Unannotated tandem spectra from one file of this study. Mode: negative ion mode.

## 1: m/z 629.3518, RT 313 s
{"mzs": [629.3525,566.3566,202.0788],
 "intensities": [100,17,12]}

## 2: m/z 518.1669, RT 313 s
{"mzs": [518.1669,517.1716],
 "intensities": [100,11]}

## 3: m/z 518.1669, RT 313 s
{"mzs": [61.9884,202.0788,518.1669],
 "intensities": [100,6,6]}

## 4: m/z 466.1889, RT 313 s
{"mzs": [397.1532,220.0617,202.0788,177.0922,219.0539,422.1971,221.0682,175.0762,352.1185,203.0817],
 "intensities": [100,79,9,8,6,2,2,1,1,1]}

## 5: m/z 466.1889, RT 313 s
{"mzs": [397.1537,220.0620,422.1979,177.0924,407.1748,219.0541,202.0788,366.1354,175.0768,351.1118,221.0683,352.1202,390.1722,364.1187,398.1578,176.0359],
 "intensities": [100,90,21,9,9,5,5,5,5,4,3,2,2,2,1,1]}

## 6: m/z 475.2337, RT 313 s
{"mzs": [475.2337],
 "intensities": [100]}

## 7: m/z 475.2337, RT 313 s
{"mzs": [475.2330,429.2292],
 "intensities": [100,13]}

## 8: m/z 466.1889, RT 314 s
{"mzs": [464.2079,466.1889],
 "intensities": [100,95]}

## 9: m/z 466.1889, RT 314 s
{"mzs": [397.1536,220.0619,177.0924,202.0788,219.0541,221.0689,422.1975,175.0767,352.1192,397.0995,407.1749],
 "intensities": [100,88,9,6,5,3,3,2,1,1,1]}

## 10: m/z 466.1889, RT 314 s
{"mzs": [397.1532,220.0615,422.1970,177.0920,407.1736,219.0537,175.0762,366.1346,351.1111,202.0788,175.0273,221.0654,352.1184,390.1711,176.0349,364.1183],
 "intensities": [100,87,17,9,7,5,4,4,4,4,2,2,2,2,1,1]}

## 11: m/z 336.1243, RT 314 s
{"mzs": [336.1243],
 "intensities": [100]}

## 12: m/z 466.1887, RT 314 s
{"mzs": [397.1532,220.0616,202.0788,177.0921,219.0537,422.1971,221.0685,352.1172,397.0965,175.0761,407.1735],
 "intensities": [100,77,8,8,6,3,2,2,2,2,1]}

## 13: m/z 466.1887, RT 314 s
{"mzs": [397.1535,220.0615,422.1970,177.0921,407.1735,219.0537,175.0273,175.0762,351.1108,366.1341,202.0788,390.1711,221.0635,352.1183,364.1180,176.0349,379.1045,398.1569],
 "intensities": [100,91,19,10,8,6,5,5,4,4,4,2,2,2,2,2,1,1]}

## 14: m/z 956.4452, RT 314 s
{"mzs": [956.4455],
 "intensities": [100]}

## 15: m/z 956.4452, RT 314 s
{"mzs": [445.2234,413.1971,351.1967,446.2267,466.2304,397.1528,220.0616,307.2072,325.2177,369.2075,309.1864,202.0788],
 "intensities": [100,16,14,9,8,8,7,5,3,3,3,3]}

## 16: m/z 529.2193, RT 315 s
{"mzs": [220.0614,397.1530,61.9884,202.0788],
 "intensities": [100,77,44,32]}

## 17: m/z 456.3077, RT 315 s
{"mzs": [456.3078],
 "intensities": [100]}

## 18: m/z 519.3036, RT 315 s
{"mzs": [519.3036],
 "intensities": [100]}

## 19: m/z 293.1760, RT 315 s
{"mzs": [221.1548,236.1055,220.1470,192.1156,293.1761,202.0788,71.0139,205.1235,177.0922],
 "intensities": [100,56,56,9,8,7,7,6,5]}

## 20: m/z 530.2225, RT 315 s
{"mzs": [467.2270,398.1565,220.0615,221.0650,61.9884,202.0788,397.1532],
 "intensities": [100,97,65,39,38,28,26]}

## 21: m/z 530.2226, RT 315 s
{"mzs": [466.2235,202.0788,467.2268,181.0717,480.2028,494.2184,530.2225,481.2062,145.9630,293.1759,203.0821,468.2296,227.0773,466.1889,101.0245,161.0455,495.2218,120.0316,464.2080,441.1918,179.0561,501.1767,182.0750,397.1528,115.0037,336.1242,313.1082,112.9993,89.0244,356.1712,196.9762,80.0016,445.2233,96.9602,385.2594,126.9647],
 "intensities": [100,33,31,27,22,8,8,7,6,5,5,5,4,4,3,3,3,3,3,2,2,2,2,2,2,2,2,2,2,2,2,2,2,2,1,1]}

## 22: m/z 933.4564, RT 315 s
{"mzs": [933.4566],
 "intensities": [100]}

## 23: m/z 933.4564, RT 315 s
{"mzs": [466.2258,397.1535,220.0619,177.0924,467.2292,398.1567,202.0788,219.0541,221.0674],
 "intensities": [100,76,76,8,7,5,5,4,4]}

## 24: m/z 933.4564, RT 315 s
{"mzs": [466.2271,397.1529,220.0616,177.0920,467.2306,202.0788,219.0538,398.1555,221.0665,422.1970,407.1737,175.0764],
 "intensities": [100,82,80,8,7,6,5,5,5,5,3,3]}

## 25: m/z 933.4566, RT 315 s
{"mzs": [466.2257,397.1538,220.0621,177.0926,467.2286,202.0788,398.1569,219.0541,221.0674],
 "intensities": [100,79,74,8,7,6,5,4,4]}

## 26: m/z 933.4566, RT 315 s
{"mzs": [466.2271,397.1532,220.0618,177.0923,467.2303,202.0788,398.1565,219.0539,422.1972,221.0667],
 "intensities": [100,78,75,8,8,7,5,4,4,4]}

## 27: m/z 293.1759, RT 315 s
{"mzs": [221.1547,236.1054,220.1469,202.0788,293.1758,192.1155,71.0138,205.1230],
 "intensities": [100,58,55,10,10,9,7,6]}

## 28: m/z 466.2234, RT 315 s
{"mzs": [466.2234],
 "intensities": [100]}

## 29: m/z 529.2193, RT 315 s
{"mzs": [466.2234,467.2268,529.2193,468.2297],
 "intensities": [100,30,27,5]}

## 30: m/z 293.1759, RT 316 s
{"mzs": [293.1759],
 "intensities": [100]}
